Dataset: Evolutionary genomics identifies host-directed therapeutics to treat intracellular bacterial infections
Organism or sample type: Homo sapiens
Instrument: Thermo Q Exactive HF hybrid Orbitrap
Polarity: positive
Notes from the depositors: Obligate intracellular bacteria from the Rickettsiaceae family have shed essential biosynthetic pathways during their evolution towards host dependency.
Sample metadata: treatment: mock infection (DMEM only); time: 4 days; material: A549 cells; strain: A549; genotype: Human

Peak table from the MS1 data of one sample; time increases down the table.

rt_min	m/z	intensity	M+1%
7.36	74.0965	1.6e6	-
7.36	83.0604	5.8e5	-
7.36	189.0870	4.6e5	-
7.36	72.0444	4.3e5	-
7.36	227.0428	4.3e5	-
7.36	74.0601	4.2e5	-
7.36	116.0706	4.1e5	-
7.36	211.0689	3.6e5	-
7.36	86.0601	2.7e5	-
7.37	133.0318	2.5e6	6
7.37	106.0863	1.6e6	5
7.37	104.0528	7.8e5	-
7.37	235.1110	4.6e5	-
7.37	300.1917	2.7e5	17
7.37	138.0550	1.2e6	8
7.37	141.0819	8.4e5	5
7.37	157.1023	6.1e5	-
7.37	322.1067	4.1e5	15
7.37	112.1031	3.3e5	-
7.38	150.1175	2.7e6	4
7.38	96.9218	2.3e5	-
7.39	123.0552	1.4e6	7
7.39	389.2504	3.6e5	-
7.39	286.1872	2.5e5	-
7.42	424.2529	3.5e5	-
7.42	141.0658	2.8e5	-
7.43	168.0995	8.1e5	-
7.43	194.0221	7.1e5	-
7.43	140.0681	6.0e5	-
7.43	401.2870	3.7e5	-
7.43	245.0824	3.6e5	-
7.43	256.0900	3.0e5	-
7.43	247.0983	2.5e5	-
7.44	202.0723	6.5e5	-
7.44	203.0527	3.3e5	-
7.46	90.9913	3.3e5	-
7.47	80.9478	2.8e6	-
7.47	82.9449	9.8e5	-
7.47	64.0135	4.9e5	-
7.47	148.9352	3.9e5	-
7.47	354.8942	3.6e5	-
7.47	150.9322	2.4e5	-
7.47	490.8697	2.3e5	-
7.47	181.0582	2.3e5	-
7.47	218.9197	1.6e6	-
7.47	352.8973	1.4e6	-
7.47	420.8847	1.1e6	-
7.47	284.9099	9.9e5	-
7.47	488.8720	6.8e5	-
7.47	227.0162	6.2e5	-
7.47	669.3710	3.3e5	-
7.47	692.8337	2.5e5	-
7.48	226.9381	2.2e6	-
7.48	90.9730	1.3e6	-
7.48	372.0463	7.6e5	-
7.48	226.9684	7.4e5	-
7.48	226.9303	5.8e5	-
7.48	259.1779	5.2e5	-
7.48	624.8466	4.6e5	-
7.48	556.8592	4.3e5	-
7.48	737.3576	3.8e5	-
7.48	422.8816	2.7e5	-
7.48	760.8214	2.7e5	-
7.48	226.9408	2.0e6	-
7.48	341.1389	1.6e6	-
7.48	185.1147	1.1e6	-
7.48	277.0979	8.7e5	-
7.48	227.0125	7.9e5	-
7.48	600.8819	6.9e5	-
7.48	90.7299	5.5e5	-
7.48	90.7318	4.2e5	-
7.48	107.7265	3.8e5	-
7.48	286.9069	3.1e5	-
7.48	90.9697	2.9e5	-
7.48	635.3771	2.4e5	-
7.48	132.9872	2.4e5	-
7.49	91.9800	2.3e6	-
7.49	160.9682	8.1e5	-
7.49	226.8902	6.1e5	-
7.49	226.9723	5.5e5	-
7.49	65.0129	4.2e5	-
7.49	157.0835	3.4e5	-
7.49	124.7232	2.4e5	-
7.50	218.1514	1.7e6	14
7.50	226.9618	1.7e6	-
7.50	226.9342	8.1e5	-
7.50	703.3648	4.0e5	-
7.50	335.1252	3.9e5	-
7.50	839.3391	2.7e5	-
7.50	216.1359	2.5e5	-
7.50	107.7288	2.5e5	-
7.50	873.3320	2.5e5	-
7.50	704.8674	2.4e5	-
7.51	304.0588	1.6e6	12
7.51	668.8695	1.2e6	-
7.51	872.8313	8.4e5	-
7.51	771.3517	3.6e5	-
7.51	62.9864	3.3e5	-
7.51	159.9674	2.1e6	-
7.51	736.8567	1.4e6	-
7.51	226.8866	5.9e5	-
7.51	73.7333	4.7e5	-
7.51	199.9905	4.4e5	-
7.51	158.9267	2.6e5	-
7.52	805.3453	3.7e5	-
7.54	804.8442	1.3e6	17
7.54	92.9809	1.2e6	-
7.54	296.9429	8.3e5	-
7.54	703.8666	7.3e5	-
7.54	135.0028	4.0e5	-
7.54	300.1164	3.9e5	-
7.54	839.8402	3.5e5	-
7.54	248.1494	3.1e5	-
7.55	141.0004	5.5e5	-
7.56	64.0183	4.3e5	-
7.57	90.9612	6.1e5	-
7.57	90.9934	5.3e5	-
7.58	298.0969	3.5e5	-
7.61	274.0272	1.6e6	7
7.61	342.0148	1.6e6	-
7.61	130.0499	7.8e5	-
7.61	116.0706	5.7e5	-
7.61	410.0020	5.1e5	-
7.61	84.0444	4.4e5	-
7.61	477.9897	4.3e5	-
7.61	184.0581	3.2e5	-
7.61	145.0496	2.5e5	-
7.62	294.9315	4.1e5	-
7.62	226.9646	1.6e6	-
7.67	90.9615	3.5e5	-
7.67	90.9929	4.4e5	-
7.68	158.9718	5.0e5	-
7.69	158.9569	5.7e5	-
7.69	90.9604	5.1e5	-
7.70	182.0900	2.5e5	-
7.71	226.9759	2.4e5	-
7.71	114.0662	4.6e5	-
7.71	226.8913	3.7e5	-
7.72	190.1378	5.8e5	-
7.72	226.9304	4.2e5	-
7.78	322.1025	1.4e6	-
7.78	146.1175	1.2e6	-
7.79	390.0898	3.7e5	-
7.80	203.1389	5.4e5	-
7.80	226.0449	8.4e5	-
7.80	300.1204	5.9e5	18
7.80	308.0868	3.7e5	-
7.80	233.1493	3.0e5	-
7.81	162.0501	2.1e6	-
7.81	90.9738	9.4e5	-
7.81	324.0929	7.9e5	-
7.81	302.1110	7.2e5	-
7.81	170.1003	6.9e5	-
7.81	392.0804	5.9e5	-
7.81	174.0137	5.8e5	-
7.81	298.0249	4.3e5	-
7.81	362.0197	2.8e5	-
7.81	90.9824	2.4e5	-
7.82	280.1289	9.2e5	-
7.82	189.1235	7.6e5	-
7.82	182.0811	5.8e5	-
7.82	80.1310	3.6e5	-
7.82	255.1006	2.4e5	-
7.83	126.1365	1.6e6	-
7.83	72.0808	1.0e6	-
7.83	162.1188	6.7e5	-
7.84	70.0652	6.9e5	-
7.84	117.0739	8.3e5	-
7.84	228.0217	5.4e5	-
7.84	148.0038	4.9e5	-
7.85	104.0706	1.8e6	8
7.85	163.1095	5.4e5	-
7.85	227.0133	4.1e5	-
7.85	233.0872	3.3e5	-
7.86	187.1132	1.6e6	-
7.86	252.0822	9.7e5	-
7.86	126.0219	9.2e5	-
7.86	309.9886	5.3e5	-
7.86	296.0092	4.7e5	-
7.86	220.0193	4.2e5	-
7.86	125.0209	3.9e5	-
7.86	87.0440	3.3e5	-
7.86	377.9760	2.8e5	-
7.86	274.0595	2.4e5	-
7.86	320.0692	2.3e5	-
7.86	373.9478	2.3e5	-
7.86	229.1546	1.9e6	-
7.86	262.1283	1.5e6	-
7.86	169.9857	1.5e6	-
7.86	252.0770	6.1e5	-
7.86	242.0009	5.6e5	-
7.86	273.0554	5.5e5	-
7.86	305.9605	5.4e5	-
7.86	237.9732	4.4e5	-
7.86	445.9630	3.3e5	-
7.86	178.0862	3.2e5	-
7.86	485.1780	3.2e5	-
7.86	230.0957	2.9e5	-
7.86	102.0913	2.9e5	-
7.86	301.9656	2.6e5	-
7.86	179.0451	2.4e5	-
7.86	669.3718	2.4e5	-
7.87	241.1545	1.9e6	18
7.87	144.1019	9.4e5	13
7.87	165.9909	6.4e5	-
7.87	203.0526	4.4e5	-
7.87	215.1391	4.1e5	-
7.87	225.0346	3.8e5	-
7.87	271.0400	3.3e5	-
7.87	451.1843	2.8e5	-
7.88	86.0600	3.6e5	-
7.89	417.1905	6.8e5	-
7.90	811.3920	1.5e6	42
7.90	219.1338	1.1e6	-
7.90	263.0977	2.9e5	-
7.91	424.2528	6.5e5	24
7.91	789.4096	4.3e5	35
7.91	310.1759	2.8e5	-
7.91	368.1618	2.5e5	-
7.91	216.0951	2.5e5	-
7.91	74.0964	1.0e6	-
7.91	417.6920	3.1e5	-
7.92	100.0757	1.4e6	-
7.92	243.0950	2.3e5	-
7.93	74.0964	1.1e6	-
7.93	414.6708	3.1e5	-
7.93	403.6801	2.9e5	-
7.94	261.1444	5.5e5	-
7.94	83.0604	4.8e5	-
7.94	247.1288	3.1e5	-
7.94	294.1445	2.4e5	-
7.95	213.1233	6.5e5	14
7.95	102.1277	5.8e5	-
7.95	127.0502	4.6e5	-
7.96	214.0773	3.8e5	-
7.96	77.0390	3.4e5	-
7.96	216.0940	2.5e5	-
7.97	352.8973	3.5e5	-
7.97	747.9407	2.7e5	68
7.97	488.8720	2.7e5	-
7.98	100.0757	1.7e6	-
7.98	420.8846	3.0e5	-
7.99	247.1399	4.4e5	9
7.99	266.9614	3.9e5	-
7.99	260.1603	1.8e6	13
7.99	198.0889	5.2e5	-
7.99	587.2557	2.4e5	-
8.01	214.0800	4.3e5	-
8.01	282.1422	4.1e5	18
8.01	261.1443	2.5e6	11
8.01	283.0697	2.4e6	9
8.01	74.0964	1.2e6	-
8.01	222.9976	8.8e5	7
8.01	249.0539	6.0e5	-
8.01	593.3634	5.9e5	59
8.01	139.0977	5.5e5	-
8.01	564.8171	4.1e5	68
8.01	351.0570	4.0e5	-
8.01	86.0964	3.5e5	-
8.01	499.1862	3.0e5	-
8.02	228.0976	4.0e5	-
8.02	98.9841	3.9e5	-
8.02	184.0580	3.6e5	-
8.02	218.0423	3.5e5	-
8.02	283.1263	3.1e5	-
8.02	168.0741	2.9e5	-
8.03	132.1018	6.9e5	-
8.04	244.9796	6.7e5	-
8.04	181.0082	3.9e5	-
8.04	280.1289	4.3e5	-
8.04	328.1535	2.6e5	-
8.04	263.0977	2.3e5	-
8.05	269.9935	3.5e5	-
8.06	100.0757	1.8e6	-
8.06	134.0188	1.4e6	-
8.06	202.0062	3.1e5	-
8.06	176.0406	2.0e6	-
8.06	285.1280	1.4e6	-
8.06	170.0326	1.1e6	-
8.06	169.0971	5.2e5	-
8.06	307.1097	4.0e5	-
8.06	155.0558	3.0e5	-
8.06	160.0968	3.0e5	-
8.06	244.0280	2.9e5	-
8.06	285.0602	2.7e5	-
8.07	366.2276	1.0e6	45
8.07	214.1007	4.3e5	-
8.07	366.1284	3.9e5	-
8.08	135.0956	2.4e6	-
8.08	72.0444	1.1e6	-
8.08	288.1664	1.0e6	-
8.08	283.1278	3.6e5	-
8.08	290.0889	2.3e5	-
8.08	344.1467	2.4e6	10
8.08	247.1287	1.4e6	12
8.08	189.1233	9.5e5	-
8.08	114.0913	6.5e5	-
8.08	303.1450	6.0e5	-
8.08	236.1632	5.6e5	-
8.08	716.7357	4.9e5	69
8.08	496.8155	4.4e5	66
8.08	211.1052	4.0e5	-
8.08	706.9207	3.5e5	-
8.08	724.3761	3.3e5	-
8.08	237.0902	2.3e5	-
8.09	260.1603	9.8e5	-
8.09	217.1294	7.8e5	-
8.09	282.1423	5.9e5	-
8.09	466.1639	4.4e5	-
8.09	293.0822	4.2e5	-
8.09	92.8217	3.9e5	-
8.09	132.5042	3.8e5	-
8.09	393.2492	3.4e5	-
8.09	188.1111	2.4e5	-
8.09	492.2603	2.3e5	-
8.10	92.0675	1.6e6	-
8.10	134.1002	1.3e6	-
8.10	61.0398	9.3e5	-
8.10	359.2036	6.7e5	-
8.10	93.3266	4.3e5	-
8.10	306.1559	1.4e6	13
8.10	358.1259	4.3e5	-
8.10	77.0390	2.6e5	-
8.10	825.4277	2.4e5	-
8.11	187.1077	2.6e6	-
8.11	533.2691	2.1e6	23
8.11	205.1182	1.1e6	-
8.11	273.0123	6.6e5	-
8.11	351.0686	5.5e5	-
8.11	284.1603	4.4e5	-
8.11	251.0860	4.3e5	-
8.11	205.0251	3.5e5	-
8.11	227.1001	3.3e5	-
8.11	357.2130	3.3e5	-
8.11	588.3247	2.8e5	-
8.11	178.9926	2.7e5	-
8.11	319.0734	2.7e5	-
8.12	209.0895	1.2e6	-
8.12	511.2873	1.1e6	30
8.12	555.2510	7.3e5	25
8.12	389.2391	6.3e5	-
8.12	365.1345	2.6e5	-
8.12	254.1111	2.4e5	-
8.12	642.3695	5.2e5	86
8.12	214.0773	4.4e5	-
8.13	198.0872	8.2e5	-
8.14	246.1447	1.1e6	-
8.14	74.0964	1.0e6	-
8.14	132.1018	8.3e5	-
8.14	268.1266	4.1e5	-
8.14	361.2443	2.7e5	-
8.15	653.3605	5.7e5	29
8.15	699.4146	4.3e5	-
8.15	331.2085	3.2e5	-
8.15	291.1426	2.5e5	-
8.16	100.0757	1.9e6	-
8.16	433.7457	7.2e5	48
8.17	327.0798	2.3e6	14
8.17	349.0618	1.3e6	12
8.17	148.0604	7.6e5	-
8.17	371.0437	6.3e5	15
8.17	393.0258	2.5e5	-
8.17	74.0965	1.1e6	7
8.17	90.9767	8.8e5	-
8.17	350.2102	5.5e5	63
8.17	653.8618	3.5e5	-
8.17	300.0842	3.3e5	-
8.17	281.1130	3.1e5	-
8.18	292.1760	7.3e5	29
8.18	102.1277	6.6e5	-
8.18	216.1705	4.3e5	-
8.18	380.1122	3.3e5	-
8.19	127.1233	7.3e5	-
8.19	419.2435	4.1e5	-
8.20	64.0159	2.4e6	-
8.20	260.1717	6.3e5	12
8.20	112.1121	3.9e5	-
8.20	207.0823	3.2e5	-
8.21	260.1605	1.0e6	10
8.21	185.1003	8.7e5	9
8.21	263.0736	5.6e5	9
8.21	350.2195	5.2e5	-
8.21	226.9514	5.2e5	-
8.21	140.0430	3.8e5	-
8.21	184.0580	3.6e5	-
8.21	225.1573	1.0e6	13
8.21	193.0642	3.9e5	-
8.21	133.0801	2.6e5	-
8.22	83.0604	8.6e5	-
8.22	457.2444	2.8e5	38
8.23	134.0972	3.9e5	-
8.23	77.0390	2.8e5	-
8.24	359.2652	5.8e5	23
8.24	186.1488	4.3e5	-
8.24	214.1016	3.8e5	-
8.24	268.1267	3.1e5	-
8.24	100.0757	1.8e6	-
8.24	189.1233	1.0e6	8
8.24	246.1448	5.8e5	-
8.25	197.0896	1.2e6	8
